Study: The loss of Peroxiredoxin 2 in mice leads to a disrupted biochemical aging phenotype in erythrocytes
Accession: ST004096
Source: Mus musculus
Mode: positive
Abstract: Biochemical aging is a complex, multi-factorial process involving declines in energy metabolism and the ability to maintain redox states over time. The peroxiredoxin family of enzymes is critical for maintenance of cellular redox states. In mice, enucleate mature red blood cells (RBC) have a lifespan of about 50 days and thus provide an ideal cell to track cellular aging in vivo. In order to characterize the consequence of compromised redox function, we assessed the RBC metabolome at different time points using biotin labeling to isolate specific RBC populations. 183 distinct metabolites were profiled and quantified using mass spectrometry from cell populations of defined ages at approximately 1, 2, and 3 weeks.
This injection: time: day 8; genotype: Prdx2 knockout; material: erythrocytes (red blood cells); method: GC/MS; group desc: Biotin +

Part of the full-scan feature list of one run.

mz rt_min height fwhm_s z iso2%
96.0 9.58 8.2e4 2 - -
209.2 9.58 9.2e4 3 - -
193.3 9.58 5.9e4 3 - -
206.0 9.59 6.7e4 3 - -
267.2 9.61 6.0e4 1 - -
74.3 9.63 7.9e4 2 - -
206.4 9.63 8.0e4 2 - -
76.1 9.64 7.7e4 2 - -
146.1 9.65 1.1e5 2 - -
77.3 9.66 6.1e4 2 - -
99.4 9.71 7.4e4 1 - -
96.6 9.71 2.1e5 3 - -
111.2 9.71 2.0e5 1 - -
60.1 9.71 1.8e5 1 - -
159.2 9.71 1.8e5 1 1 14
88.9 9.71 1.7e5 2 - -
171.2 9.71 1.6e5 1 1 -
134.2 9.71 1.5e5 1 - -
257.3 9.71 1.3e5 1 1 -
242.4 9.71 1.3e5 1 - -
266.6 9.71 1.0e5 2 - -
125.3 9.71 9.9e4 1 - -
78.1 9.71 9.3e4 1 - -
142.4 9.71 8.9e4 2 - -
267.2 9.71 8.2e4 2 - -
126.7 9.71 7.0e4 1 - -
62.0 9.71 6.7e4 1 - -
213.3 9.71 5.8e4 1 - -
68.1 9.72 2.7e5 1 - -
144.2 9.72 2.6e5 2 - -
89.2 9.72 2.2e5 1 - -
185.2 9.72 2.2e5 1 - -
101.1 9.72 2.0e5 1 - -
286.4 9.72 1.8e5 1 - -
85.1 9.72 1.7e5 1 - -
99.1 9.72 1.6e5 1 - -
86.1 9.72 1.5e5 1 - -
257.1 9.72 1.4e5 2 1 -
96.1 9.72 1.3e5 3 - -
53.1 9.72 1.3e5 2 - -
82.2 9.72 1.3e5 1 - -
109.2 9.72 1.3e5 1 - -
199.2 9.72 1.2e5 1 - -
79.1 9.72 1.2e5 1 - -
121.1 9.72 1.1e5 1 - -
241.3 9.72 1.1e5 1 - -
287.3 9.72 1.1e5 1 - -
93.0 9.72 1.1e5 2 - -
112.1 9.72 1.0e5 1 - -
87.1 9.72 1.0e5 1 - -
100.2 9.72 8.8e4 3 - -
91.0 9.72 8.0e4 1 - -
94.0 9.72 7.7e4 1 - -
124.6 9.72 7.3e4 1 - -
66.2 9.72 7.3e4 2 - -
158.0 9.72 7.2e4 2 - -
153.2 9.72 7.0e4 1 - -
88.1 9.72 6.9e4 1 - -
226.4 9.72 6.3e4 1 - -
135.2 9.72 6.0e4 1 - -
54.1 9.72 2.2e5 2 - -
173.2 9.72 8.9e4 1 - -
211.1 9.74 1.5e5 1 - -
103.0 9.74 1.3e5 1 - -
218.2 9.74 9.2e4 1 - -
149.2 9.74 8.3e4 2 - -
313.4 9.74 6.7e4 1 - -
355.4 9.74 6.4e4 2 - -
316.2 9.74 6.1e4 2 - -
255.8 9.74 6.0e4 1 - -
315.2 9.74 1.2e5 1 - -
298.6 9.74 1.1e5 1 - -
148.1 9.74 1.0e5 3 - -
225.1 9.74 6.8e4 1 - -
206.3 9.75 8.3e4 1 - -
146.1 9.77 6.0e4 1 - -
209.1 9.78 1.0e5 4 - -
192.2 9.78 6.5e4 1 - -
76.4 9.78 6.0e4 3 - -
254.1 9.78 5.9e4 1 - -
206.4 9.79 1.4e5 3 - -
149.0 9.80 6.6e4 2 - -
221.2 9.80 6.0e4 1 - -
76.1 9.81 7.9e4 3 - -
119.1 9.82 6.6e4 1 - -
255.0 9.83 1.3e5 2 - -
146.0 9.83 1.0e5 2 - -
96.1 9.83 7.6e4 3 - -
268.4 9.83 6.7e4 2 - -
252.2 9.83 6.6e4 1 - -
254.1 9.83 2.0e5 1 - -
269.1 9.83 1.1e5 1 1 -
149.2 9.83 1.0e5 2 - -
209.2 9.83 9.9e4 2 - -
346.1 9.83 9.5e4 1 - -
131.1 9.83 1.0e5 2 - -
154.2 9.83 9.6e4 2 - -
69.2 9.83 7.6e4 2 - -
56.0 9.83 6.2e4 2 - -
74.2 9.84 2.1e5 1 - -
72.1 9.84 2.0e5 3 - -
148.2 9.84 1.2e5 2 - -
128.1 9.84 1.1e5 1 - -
154.0 9.84 1.0e5 2 - -
114.2 9.84 7.6e4 2 - -
130.8 9.84 6.6e4 3 - -
145.2 9.84 6.5e4 1 - -
115.1 9.84 6.3e4 2 - -
245.2 9.84 1.9e5 1 - -
129.1 9.84 9.4e4 1 - -
130.1 9.84 8.6e4 1 - -
59.1 9.84 8.4e4 1 - -
126.1 9.84 7.9e4 1 - -
299.1 9.85 1.6e5 3 1 27
133.1 9.85 1.4e5 2 - -
191.1 9.85 1.1e5 3 - -
71.9 9.85 6.9e4 2 - -
387.2 9.85 1.2e5 1 - -
211.1 9.85 8.9e4 1 - -
217.2 9.85 6.1e4 2 - -
315.1 9.86 2.0e5 3 - -
299.3 9.86 1.4e5 3 - -
146.4 9.86 9.2e4 1 - -
209.0 9.92 1.1e5 3 - -
205.8 9.93 8.4e4 1 - -
209.3 9.93 1.0e5 3 - -
281.2 9.93 1.2e5 2 - -
206.5 9.94 1.5e5 2 - -
312.1 9.98 1.2e5 1 - -
149.1 9.98 6.6e4 3 - -
194.0 9.98 6.7e4 2 - -
206.2 9.99 1.3e5 1 - -
330.1 10.02 1.1e5 1 - -
142.8 10.02 1.1e5 1 - -
341.1 10.02 1.0e5 2 - -
283.1 10.02 9.4e4 2 1 -
314.4 10.02 9.0e4 1 - -
297.8 10.02 9.0e4 2 - -
386.3 10.02 8.6e4 1 - -
134.9 10.02 7.0e4 2 - -
389.5 10.02 6.6e4 1 1 -
388.9 10.02 6.3e4 1 - -
146.3 10.03 2.5e5 2 - -
160.2 10.03 2.2e5 1 - -
116.1 10.03 1.9e5 1 - -
144.3 10.03 1.5e5 1 - -
388.1 10.03 1.4e5 1 - -
124.5 10.03 1.3e5 2 - -
459.3 10.03 1.3e5 1 1 14
193.1 10.03 1.1e5 1 - -
143.3 10.03 1.1e5 2 - -
205.3 10.03 1.0e5 2 - -
204.3 10.03 9.6e4 1 - -
297.2 10.03 9.5e4 1 - -
285.2 10.03 8.8e4 1 - -
55.2 10.03 7.2e4 2 - -
189.2 10.03 6.8e4 2 - -
331.2 10.03 5.9e4 1 - -
175.5 10.03 5.9e4 2 - -
214.4 10.03 2.5e5 1 - -
91.1 10.03 2.5e5 1 1 30
99.0 10.03 2.3e5 2 - -
102.1 10.03 2.1e5 1 - -
203.3 10.03 2.1e5 1 - -
328.1 10.03 2.0e5 1 - -
210.2 10.03 1.9e5 1 - -
212.1 10.03 1.9e5 1 - -
89.1 10.03 1.8e5 1 - -
209.3 10.03 1.8e5 1 - -
117.1 10.03 1.8e5 1 - -
126.1 10.03 1.7e5 1 - -
191.1 10.03 1.7e5 2 - -
173.9 10.03 1.6e5 1 - -
115.1 10.03 1.6e5 1 - -
76.9 10.03 1.6e5 2 - -
134.2 10.03 1.6e5 1 - -
238.2 10.03 1.5e5 1 - -
57.1 10.03 1.5e5 1 - -
86.1 10.03 1.5e5 1 - -
213.2 10.03 1.4e5 2 - -
90.1 10.03 1.4e5 1 - -
60.0 10.03 1.4e5 1 - -
163.2 10.03 1.3e5 1 - -
61.1 10.03 1.2e5 1 - -
129.2 10.03 1.2e5 1 - -
119.1 10.03 1.2e5 1 - -
222.1 10.03 1.1e5 1 - -
70.1 10.03 1.1e5 1 - -
84.9 10.03 9.9e4 1 - -
194.1 10.03 9.8e4 1 - -
196.1 10.03 9.6e4 1 1 -
56.1 10.03 9.6e4 1 - -
176.2 10.03 9.0e4 1 - -
114.3 10.03 8.9e4 1 - -
329.2 10.03 8.8e4 2 - -
165.1 10.03 8.4e4 1 - -
159.2 10.03 7.7e4 1 - -
69.1 10.03 7.7e4 4 - -
97.0 10.03 7.6e4 2 - -
128.1 10.03 7.4e4 1 - -
192.2 10.03 7.3e4 1 - -
157.2 10.03 7.2e4 1 - -
118.0 10.03 7.0e4 1 - -
158.2 10.03 7.0e4 1 - -
239.0 10.03 6.9e4 1 - -
169.0 10.03 6.0e4 1 - -
138.1 10.03 5.7e4 1 - -
99.5 10.03 1.8e5 2 - -
223.4 10.03 1.6e5 2 - -
145.0 10.03 1.5e5 1 - -
63.1 10.03 1.1e5 1 - -
174.4 10.03 9.8e4 2 - -
97.9 10.03 7.0e4 2 - -
87.1 10.03 6.5e4 1 - -
161.2 10.03 6.2e4 2 - -
155.3 10.03 6.0e4 1 - -
162.5 10.03 5.8e4 1 - -
202.5 10.04 5.9e4 2 - -
96.1 10.06 8.7e4 4 - -
280.2 10.07 1.4e5 1 - -
265.0 10.10 7.4e4 2 - -
205.5 10.10 5.7e4 1 - -
257.2 10.11 2.0e5 2 - -
258.1 10.11 6.4e4 2 - -
59.1 10.11 6.3e4 2 - -
72.2 10.11 1.3e5 1 - -
273.3 10.11 8.8e4 1 - -
149.1 10.11 7.4e4 2 1 -
130.2 10.12 6.7e4 1 - -
100.2 10.12 6.0e4 2 - -
143.2 10.12 1.4e5 1 1 -
140.9 10.12 1.1e5 1 - -
206.3 10.12 9.2e4 2 - -
133.1 10.12 7.3e4 4 - -
216.3 10.12 6.0e4 1 - -
117.0 10.12 5.9e4 1 - -
96.1 10.13 9.5e4 3 - -
157.0 10.16 1.7e5 1 1 -
256.2 10.16 1.2e5 1 1 -
146.5 10.17 1.1e5 7 - -
190.7 10.22 6.8e4 4 - -
206.7 10.22 2.2e5 3 - -
74.4 10.23 7.3e4 1 - -
191.1 10.24 1.1e5 1 - -
76.7 10.24 6.2e4 5 - -
96.1 10.25 6.6e4 2 - -
146.4 10.25 6.4e4 2 - -
281.1 10.26 1.2e5 2 - -
133.2 10.26 6.1e4 2 - -
145.8 10.27 6.1e4 2 - -
96.3 10.29 5.8e4 1 - -
132.9 10.31 6.6e4 5 - -
148.0 10.32 1.1e5 2 - -
74.1 10.32 1.1e5 2 - -
285.3 10.33 1.6e5 1 1 -
129.2 10.33 1.0e5 2 - -
132.5 10.33 6.7e4 1 - -
191.1 10.33 6.7e4 9 - -
75.0 10.33 2.7e5 3 - -
117.0 10.33 2.0e5 1 1 13
72.3 10.33 1.0e5 4 - -
148.3 10.33 7.6e4 3 - -
209.2 10.37 8.9e4 5 - -
96.1 10.39 6.5e4 5 - -
146.6 10.40 1.0e5 2 - -
77.1 10.40 1.0e5 5 - -
327.0 10.41 2.0e5 1 1 18
405.1 10.41 7.8e4 1 - -
96.8 10.41 7.3e4 2 - -
282.2 10.42 5.7e4 1 - -
206.2 10.43 8.1e4 2 - -
74.3 10.43 1.1e5 2 - -
69.1 10.44 5.8e4 4 - -
146.1 10.45 7.7e4 1 - -
146.7 10.45 1.4e5 1 - -
264.2 10.45 6.1e4 1 - -
193.0 10.45 6.1e4 2 - -
86.3 10.46 7.2e4 1 - -
72.1 10.46 8.6e4 2 - -
205.0 10.47 7.0e4 2 - -
149.2 10.47 8.2e4 3 - -
204.2 10.47 6.2e4 2 - -
132.8 10.49 9.9e4 2 - -
100.0 10.50 6.9e4 2 - -
130.8 10.50 5.7e4 2 - -
146.3 10.50 1.2e5 2 - -
77.4 10.50 8.1e4 2 - -
429.3 10.50 7.8e4 1 - -
518.3 10.51 1.4e5 1 1 -
428.3 10.51 1.1e5 1 - -
72.2 10.51 2.5e5 2 - -
190.9 10.51 9.2e4 3 - -
96.0 10.51 7.2e4 4 - -
174.2 10.51 7.1e4 1 - -
191.2 10.52 9.3e4 5 - -
209.0 10.52 1.0e5 1 - -
146.7 10.55 1.5e5 3 - -
281.1 10.55 1.0e5 3 - -
72.5 10.57 1.2e5 3 - -
299.2 10.57 6.1e4 1 - -
90.2 10.60 2.2e5 2 - -
71.3 10.60 7.6e4 2 - -
105.0 10.60 2.4e5 1 - -
55.1 10.60 2.1e5 1 - -
77.0 10.60 2.0e5 2 - -
119.2 10.60 2.0e5 1 - -
78.2 10.60 1.4e5 2 - -
79.0 10.60 1.4e5 1 - -
65.1 10.60 1.3e5 1 - -
69.1 10.60 1.2e5 1 - -
103.1 10.60 1.1e5 1 - -
134.2 10.60 8.2e4 1 - -
115.0 10.60 7.1e4 1 - -
96.1 10.60 6.8e4 2 - -
106.0 10.60 6.7e4 2 - -
56.3 10.60 6.1e4 3 - -
133.1 10.61 2.4e5 2 - -
70.9 10.61 2.0e5 1 - -
117.1 10.61 1.3e5 1 - -
104.0 10.61 1.3e5 2 - -
56.1 10.61 1.1e5 1 - -
79.2 10.61 9.9e4 3 - -
85.2 10.61 7.1e4 1 - -
70.1 10.61 6.1e4 1 - -
77.9 10.61 1.2e5 1 - -
209.2 10.61 7.2e4 1 - -
208.1 10.61 1.5e5 8 - -
74.2 10.61 5.9e4 5 - -
209.2 10.63 7.8e4 2 1 -
190.8 10.66 6.5e4 1 - -
74.2 10.68 7.6e4 2 - -
281.1 10.70 9.3e4 5 - -
146.5 10.70 8.2e4 1 - -
254.3 10.72 6.7e4 2 - -
154.3 10.72 2.3e5 2 - -
192.1 10.72 6.2e4 2 - -
72.2 10.73 2.4e5 2 - -
155.2 10.73 1.2e5 2 - -
316.2 10.73 9.9e4 1 - -
214.3 10.73 8.4e4 1 - -
151.1 10.73 6.8e4 2 - -
282.1 10.73 5.8e4 1 - -
100.1 10.73 2.0e5 1 - -
86.1 10.73 1.8e5 1 - -
228.3 10.73 1.6e5 1 - -
191.2 10.73 1.2e5 2 - -
146.0 10.73 1.2e5 2 - -
148.1 10.73 1.1e5 3 - -
133.0 10.73 1.1e5 3 - -
218.3 10.73 1.1e5 1 - -
202.2 10.73 1.0e5 1 - -
131.1 10.73 9.8e4 1 - -
96.1 10.73 7.9e4 4 - -
114.3 10.73 7.5e4 2 - -
315.3 10.73 7.5e4 1 - -
102.1 10.73 7.0e4 1 - -
55.1 10.73 6.9e4 1 - -
219.3 10.73 6.4e4 1 - -
127.0 10.73 6.3e4 1 - -
81.1 10.73 6.1e4 2 - -
189.3 10.73 5.8e4 1 - -
130.1 10.74 2.1e5 1 - -
59.2 10.74 1.6e5 1 1 15
71.3 10.74 1.2e5 1 - -
88.1 10.74 1.1e5 1 - -
149.2 10.74 1.1e5 1 1 -
132.3 10.74 1.1e5 1 - -
117.2 10.74 1.0e5 1 - -
172.8 10.74 1.0e5 2 - -
69.1 10.74 8.9e4 1 - -
186.3 10.74 8.7e4 1 - -
299.2 10.74 8.4e4 1 - -
142.2 10.74 7.9e4 1 - -
140.2 10.74 7.3e4 1 - -
229.2 10.74 7.1e4 1 - -
115.1 10.74 6.8e4 1 - -
144.3 10.74 6.1e4 2 - -
190.8 10.74 8.5e4 2 - -
76.7 10.74 7.4e4 2 - -
56.1 10.74 5.8e4 1 - -
669.5 10.75 6.1e4 2 1 -
206.4 10.76 1.1e5 2 - -
209.1 10.77 7.7e4 8 - -
280.8 10.78 5.9e4 1 - -
117.1 10.79 8.9e4 1 - -
129.1 10.79 7.5e4 2 - -
56.1 10.79 6.0e4 2 - -
72.3 10.80 6.5e4 3 - -
206.1 10.83 6.7e4 3 - -
146.8 10.83 2.4e5 3 - -
206.5 10.84 6.5e4 2 - -
209.1 10.85 1.2e5 4 - -
69.0 10.87 7.4e4 2 - -
299.2 10.87 8.7e4 2 - -
117.1 10.88 6.9e4 2 - -
74.2 10.88 6.3e4 2 - -
72.2 10.89 6.7e4 2 - -
209.3 10.89 7.2e4 2 - -
281.2 10.90 1.0e5 2 - -
76.6 10.92 6.1e4 3 - -
